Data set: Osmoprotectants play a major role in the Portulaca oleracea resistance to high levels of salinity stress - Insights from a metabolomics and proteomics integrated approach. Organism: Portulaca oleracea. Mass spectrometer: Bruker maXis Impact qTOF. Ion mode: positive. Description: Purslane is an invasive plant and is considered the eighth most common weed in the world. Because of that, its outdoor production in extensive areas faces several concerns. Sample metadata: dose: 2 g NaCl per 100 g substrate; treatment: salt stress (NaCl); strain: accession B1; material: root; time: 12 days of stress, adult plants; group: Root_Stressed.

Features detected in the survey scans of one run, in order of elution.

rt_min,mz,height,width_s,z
9.92,523.9,1.2e3,29,-
9.92,531.9,9.4e2,5,-
9.92,839.1,8.6e2,13,-
9.93,861.7,1.8e3,15,1
9.93,877.6,1.8e3,15,1
9.93,301.1,1.5e3,10,-
9.93,461.4,1.1e3,17,-
9.93,664.5,9.4e2,29,-
9.94,623.5,2.6e3,5,-
9.94,285.0,1.4e3,4,-
9.94,814.7,1.1e3,14,-
9.94,778.2,8.4e2,13,-
9.95,327.2,1.6e3,4,-
9.96,868.1,9.9e2,11,-
9.96,797.9,8.9e2,6,-
9.97,307.2,2.2e3,7,-
9.97,468.4,8.4e2,15,-
9.97,739.5,1.0e3,19,-
9.99,327.2,1.5e3,6,-
9.99,662.1,9.9e2,6,-
9.99,430.9,8.8e2,6,-
10.00,777.9,1.0e3,8,-
10.01,339.3,1.0e3,5,-
10.01,603.5,8.8e2,14,-
10.02,836.3,8.4e2,15,-
10.02,875.0,9.6e2,5,-
10.02,438.4,8.5e2,19,-
10.02,817.3,8.2e2,11,-
10.03,307.2,2.6e3,4,-
10.03,639.5,1.6e3,15,-
10.03,855.6,1.0e3,16,-
10.03,955.2,8.9e2,39,-
10.03,506.9,8.4e2,6,-
10.04,637.4,1.2e3,7,-
10.04,430.9,1.0e3,4,-
10.04,720.2,9.1e2,14,-
10.05,602.5,2.7e3,18,-
10.05,452.4,9.6e2,11,-
10.05,1071.3,8.5e2,10,-
10.06,398.9,1.0e3,5,-
10.06,297.9,9.7e2,19,-
10.06,758.6,9.0e2,11,-
10.06,896.6,8.6e2,23,-
10.06,331.0,8.4e2,8,-
10.07,471.8,1.2e3,15,-
10.07,489.8,8.3e2,9,-
10.07,739.9,8.2e2,5,-
10.08,327.2,1.6e3,6,-
10.08,588.5,1.3e3,7,-
10.08,367.1,1.1e3,18,-
10.08,482.4,9.0e2,4,-
10.08,855.3,8.7e2,6,-
10.09,295.0,2.5e3,6,-
10.09,301.0,1.1e3,8,-
10.10,310.9,1.9e3,25,-
10.10,637.4,1.1e3,10,-
10.12,307.2,2.2e3,4,-
10.12,984.2,9.7e2,11,-
10.13,625.5,1.1e3,14,-
10.14,611.5,1.6e3,17,1
10.14,327.2,1.3e3,4,-
10.14,700.5,9.5e2,9,-
10.16,301.1,1.5e3,8,-
10.16,430.9,1.1e3,6,-
10.16,609.5,1.3e3,16,-
10.16,925.7,1.2e3,38,-
10.16,913.7,8.7e2,6,-
10.17,868.1,9.0e2,6,-
10.17,372.9,8.7e2,7,-
10.17,596.5,8.3e2,5,-
10.18,590.6,2.0e3,16,1
10.18,557.5,9.2e2,12,-
10.18,762.6,8.4e2,6,-
10.19,307.2,2.4e3,5,-
10.20,1042.2,8.5e2,21,-
10.20,797.2,8.4e2,8,-
10.21,595.5,1.4e3,17,-
10.21,327.2,1.3e3,2,-
10.21,781.1,1.1e3,17,-
10.21,388.2,1.0e3,17,-
10.21,751.5,9.4e2,9,-
10.21,780.6,8.3e2,16,-
10.21,851.6,1.5e3,15,-
10.21,722.5,9.0e2,14,-
10.23,307.2,2.5e3,9,-
10.23,719.9,1.1e3,30,-
10.23,700.8,9.6e2,38,-
10.23,758.2,8.6e2,18,-
10.24,836.6,1.0e3,18,-
10.24,681.5,9.5e2,28,-
10.24,778.6,8.2e2,2,-
10.25,693.6,9.5e2,24,-
10.26,294.9,2.6e3,4,-
10.26,839.6,1.3e3,17,-
10.27,327.2,2.1e3,6,-
10.27,983.7,9.4e2,15,-
10.27,681.2,9.2e2,6,-
10.27,397.4,8.8e2,6,-
10.28,531.9,1.1e3,5,-
10.28,490.9,9.2e2,4,-
10.30,293.2,1.5e3,13,-
10.30,495.8,9.1e2,11,-
10.30,522.6,8.7e2,8,-
10.30,354.3,8.3e2,4,-
10.31,830.7,1.1e3,13,-
10.31,722.5,1.0e3,21,-
10.31,301.1,1.5e3,11,-
10.31,835.6,1.2e3,13,-
10.31,897.1,8.7e2,20,-
10.31,468.4,8.3e2,14,-
10.32,489.8,2.0e3,4,-
10.32,453.8,1.4e3,13,-
10.33,388.2,9.0e2,6,-
10.33,809.6,8.3e2,12,-
10.34,777.9,9.7e2,11,-
10.34,430.9,8.5e2,12,-
10.34,810.1,8.3e2,9,-
10.34,797.6,8.2e2,8,-
10.35,620.6,1.1e3,15,-
10.35,797.9,8.4e2,25,-
10.36,818.7,1.1e3,16,-
10.36,1522.0,8.6e2,9,-
10.36,353.3,9.2e2,11,-
10.37,823.6,1.7e3,15,1
10.37,840.6,1.1e3,14,-
10.37,506.9,8.8e2,3,-
10.37,984.2,8.3e2,5,-
10.38,362.9,1.7e3,36,-
10.38,758.9,9.7e2,10,-
10.38,308.2,9.0e2,5,-
10.39,339.3,1.1e3,25,-
10.39,359.3,9.6e2,5,-
10.39,430.9,9.0e2,8,-
10.39,661.8,8.6e2,3,-
10.40,438.4,1.0e3,23,-
10.41,327.2,1.3e3,7,-
10.41,751.5,1.0e3,3,-
10.42,294.9,2.5e3,4,-
10.42,1013.2,9.0e2,18,-
10.43,307.2,2.6e3,5,-
10.43,523.9,1.1e3,14,-
10.43,526.4,9.1e2,11,-
10.43,816.6,8.5e2,9,-
10.44,923.0,1.1e3,42,-
10.44,642.8,8.7e2,12,-
10.44,397.3,8.4e2,17,-
10.44,306.9,8.4e2,7,-
10.45,293.2,1.3e3,32,-
10.46,622.0,2.6e3,5,-
10.46,301.1,1.3e3,9,-
10.46,816.9,1.2e3,4,-
10.46,367.1,9.4e2,7,-
10.49,294.9,2.4e3,3,-
10.49,372.3,1.2e3,22,-
10.51,855.6,8.2e2,16,-
10.51,513.8,1.1e3,12,-
10.51,739.5,9.4e2,21,-
10.51,308.2,8.6e2,5,-
10.51,777.9,8.3e2,7,-
10.52,984.2,8.5e2,6,-
10.52,739.2,8.4e2,7,-
10.53,362.9,1.7e3,9,-
10.53,301.1,1.5e3,20,-
10.53,430.9,9.7e2,3,-
10.53,1041.7,8.6e2,10,-
10.54,294.9,2.5e3,2,-
10.54,714.6,1.4e3,51,-
10.54,482.4,1.1e3,40,-
10.55,471.8,2.4e3,3,-
10.55,983.7,9.1e2,9,-
10.55,471.9,8.6e2,3,-
10.56,327.2,1.9e3,2,-
10.56,297.9,9.9e2,36,-
10.56,1522.0,9.8e2,5,-
10.56,397.3,8.9e2,11,-
10.56,1012.7,8.5e2,35,-
10.56,359.3,8.4e2,8,-
10.56,307.2,2.5e3,5,-
10.56,758.9,1.1e3,13,-
10.56,1042.2,9.6e2,4,-
10.57,339.3,1.1e3,4,-
10.58,285.0,2.0e3,62,-
10.59,327.2,1.3e3,5,-
10.59,486.3,1.2e3,184,-
10.60,809.6,1.0e3,21,-
10.61,307.2,2.2e3,2,-
10.61,438.4,1.1e3,38,-
10.61,868.1,8.6e2,5,-
10.61,354.3,8.5e2,28,-
10.62,778.2,1.0e3,28,-
10.62,838.6,9.9e2,23,-
10.63,362.9,1.5e3,16,-
10.63,549.4,1.1e3,40,-
10.63,867.6,8.9e2,31,-
10.64,430.9,1.2e3,7,-
10.65,378.9,9.6e2,28,-
10.65,933.0,9.4e2,4,-
10.66,323.1,2.3e3,1,-
10.66,780.6,1.0e3,48,-
10.66,693.6,1.0e3,6,-
10.66,836.3,9.1e2,6,-
10.66,839.1,8.2e2,9,-
10.66,835.9,9.2e2,7,-
10.67,713.6,2.0e3,53,-
10.67,379.0,1.1e3,6,-
10.67,430.9,9.1e2,4,-
10.68,324.1,1.1e3,33,-
10.68,461.4,1.1e3,11,-
10.68,339.3,9.8e2,9,-
10.68,797.9,8.3e2,20,-
10.69,436.3,1.1e3,21,-
10.69,397.4,1.0e3,16,-
10.69,642.8,8.3e2,8,-
10.70,327.2,1.5e3,7,-
10.70,700.8,9.1e2,7,-
10.71,739.5,1.0e3,13,-
10.71,810.1,9.0e2,4,-
10.72,289.2,2.1e3,24,-
10.72,925.7,8.8e2,25,-
10.72,367.1,8.2e2,10,-
10.74,739.9,8.8e2,5,-
10.75,307.2,2.2e3,8,-
10.75,353.3,1.2e3,19,-
10.75,797.6,1.2e3,20,-
10.75,835.9,1.0e3,8,-
10.75,430.9,9.1e2,6,-
10.76,913.7,9.0e2,2,-
10.77,697.6,1.0e3,52,-
10.77,838.7,8.6e2,2,-
10.80,397.4,9.9e2,6,-
10.81,523.9,1.2e3,22,-
10.81,344.2,1.2e3,106,-
10.81,339.3,1.0e3,7,-
10.81,307.2,2.1e3,4,-
10.81,327.2,1.8e3,5,-
10.81,692.6,1.3e3,48,-
10.81,489.8,1.1e3,2,-
10.82,838.7,1.6e3,3,1
10.82,778.2,9.8e2,23,-
10.82,758.2,8.8e2,17,-
10.82,367.1,8.3e2,5,-
10.83,1223.0,8.4e2,9,-
10.84,838.7,2.4e3,5,1
10.84,492.8,9.0e2,5,-
10.86,832.7,2.1e3,16,1
10.86,777.9,1.0e3,8,-
10.86,362.9,1.2e3,5,-
10.87,781.1,1.2e3,7,-
10.87,868.1,1.1e3,5,-
10.90,301.1,1.9e3,11,-
10.90,955.2,1.1e3,38,-
10.90,397.3,1.1e3,5,-
10.91,867.6,8.4e2,6,-
10.91,327.2,1.7e3,3,-
10.92,362.9,1.5e3,4,-
10.92,327.0,1.1e3,7,-
10.92,430.9,1.0e3,7,-
10.92,339.3,9.9e2,18,-
10.92,1070.8,9.0e2,6,-
10.92,458.3,8.6e2,5,-
10.93,368.4,1.1e3,3,-
10.93,984.2,1.0e3,25,-
10.93,486.3,9.7e2,20,-
10.93,718.7,9.4e2,8,-
10.94,329.2,2.1e3,97,-
10.94,923.0,1.2e3,21,-
10.94,816.9,1.2e3,32,-
10.95,323.1,2.5e3,3,-
10.95,397.3,1.3e3,10,-
10.95,367.1,8.7e2,5,-
10.96,307.2,2.5e3,10,-
10.96,473.8,9.7e2,40,-
10.96,293.2,1.3e3,9,-
10.96,378.9,1.2e3,69,-
10.96,351.0,1.2e3,13,-
10.96,309.1,8.7e2,7,-
10.97,453.8,2.5e3,3,-
10.97,531.9,1.7e3,4,-
10.97,513.8,1.7e3,5,-
10.97,337.0,1.6e3,2,-
10.97,523.9,1.2e3,7,-
10.97,471.9,1.2e3,4,-
10.97,336.9,1.0e3,4,-
10.97,797.6,9.7e2,20,-
10.98,310.0,1.0e3,5,-
10.98,488.8,8.5e2,3,-
10.99,371.3,2.6e3,2,-
10.99,362.9,1.3e3,3,-
10.99,739.5,8.2e2,7,-
11.00,1522.0,2.5e3,5,-
11.00,351.0,2.0e3,2,-
11.00,495.8,1.3e3,11,-
11.00,700.8,1.2e3,51,-
11.00,897.1,1.1e3,42,-
11.00,470.8,1.0e3,3,-
11.01,306.1,1.8e3,82,-
11.01,293.2,1.4e3,6,-
11.01,397.4,1.2e3,9,-
11.01,954.7,8.4e2,4,-
11.03,362.9,1.4e3,4,-
11.03,951.8,9.8e2,11,-
11.03,468.4,8.4e2,14,-
11.05,307.2,2.0e3,12,-
11.06,327.1,1.4e3,6,-
11.06,368.9,9.0e2,3,-
11.07,983.7,9.6e2,14,-
11.07,809.6,9.2e2,15,-
11.08,297.9,8.8e2,15,-
11.11,293.2,1.3e3,4,-
11.12,697.6,9.3e2,18,-
11.12,406.3,8.8e2,4,-
11.13,661.8,9.0e2,6,-
11.13,896.6,8.7e2,46,1
11.14,461.4,1.1e3,53,-
11.15,692.6,8.4e2,13,-
11.16,778.2,1.1e3,22,-
11.16,587.4,1.6e3,62,-
11.16,700.5,9.6e2,11,-
11.17,285.0,1.9e3,9,-
11.18,468.4,9.1e2,6,-
11.19,362.9,1.6e3,4,-
11.19,388.3,9.3e2,13,-
11.20,327.2,1.6e3,9,-
11.21,983.7,8.4e2,7,-
11.21,781.1,8.2e2,17,-
11.21,836.3,9.5e2,3,-
11.21,367.1,8.7e2,17,-
11.22,751.5,9.3e2,25,-
11.22,954.7,8.2e2,6,-
11.23,549.4,9.8e2,28,-
11.23,681.5,8.5e2,9,-
11.24,301.1,1.8e3,3,-
11.24,896.6,1.2e3,7,-
11.24,758.5,1.1e3,18,-
11.25,307.2,2.2e3,5,-
11.25,430.9,1.2e3,12,-
11.25,984.2,9.0e2,4,-
11.25,354.3,8.8e2,6,-
11.26,693.5,9.4e2,15,-
11.26,344.2,9.0e2,12,-
11.26,327.2,1.8e3,4,-
11.26,339.3,1.2e3,86,-
11.26,491.8,1.2e3,90,-
11.26,308.2,9.2e2,13,-
11.26,722.5,9.1e2,4,-
11.26,925.7,9.1e2,7,-
11.26,492.9,8.6e2,16,-
11.27,482.4,1.2e3,67,-
11.27,739.5,1.0e3,11,-
11.27,458.2,8.2e2,9,-
11.28,867.6,1.2e3,36,-
11.30,424.9,1.4e3,85,-
11.30,362.9,1.2e3,5,-
11.30,550.6,1.0e3,6,-
11.30,913.7,9.4e2,13,-
11.30,1013.2,8.4e2,10,-
11.30,297.2,8.4e2,6,-
11.31,839.1,1.0e3,10,-
11.31,388.2,8.6e2,6,-
11.32,664.5,1.1e3,47,-
11.33,301.1,1.7e3,7,-
11.34,327.2,1.5e3,9,-
11.34,836.3,1.5e3,9,-
11.34,868.1,8.6e2,15,-
11.35,353.3,8.6e2,17,-
11.35,642.5,8.5e2,5,-
11.36,294.9,2.2e3,3,-
11.36,430.9,1.1e3,7,-
11.37,984.2,9.2e2,3,-
11.38,549.4,8.8e2,38,-
11.39,307.2,2.7e3,10,-
11.39,453.8,1.0e3,26,-
11.40,362.9,1.5e3,6,-
11.40,297.9,1.2e3,17,-
11.40,438.4,8.4e2,4,-
11.41,797.9,8.7e2,6,-
11.41,720.2,1.1e3,17,-
11.41,430.9,8.9e2,6,-
11.41,983.7,8.8e2,6,-
11.42,327.2,1.8e3,5,-
11.42,681.5,1.1e3,8,-
11.42,379.0,1.0e3,8,-
11.43,809.6,1.2e3,5,-
11.43,810.1,9.8e2,15,-
11.44,306.9,1.2e3,113,-
11.45,923.0,1.3e3,29,-
11.45,388.2,9.7e2,7,-
11.46,294.9,2.4e3,5,-
11.46,362.9,1.3e3,3,-
11.47,777.9,8.6e2,5,-
11.48,473.8,9.7e2,23,-
11.48,797.2,8.4e2,5,-
11.49,301.1,1.8e3,13,-
11.50,307.2,2.7e3,5,-
11.50,327.1,1.4e3,19,-
11.50,719.9,1.1e3,34,-
11.50,430.9,9.4e2,10,-
11.50,925.7,9.3e2,17,-
11.51,362.9,1.7e3,8,-
11.51,781.1,8.5e2,20,-
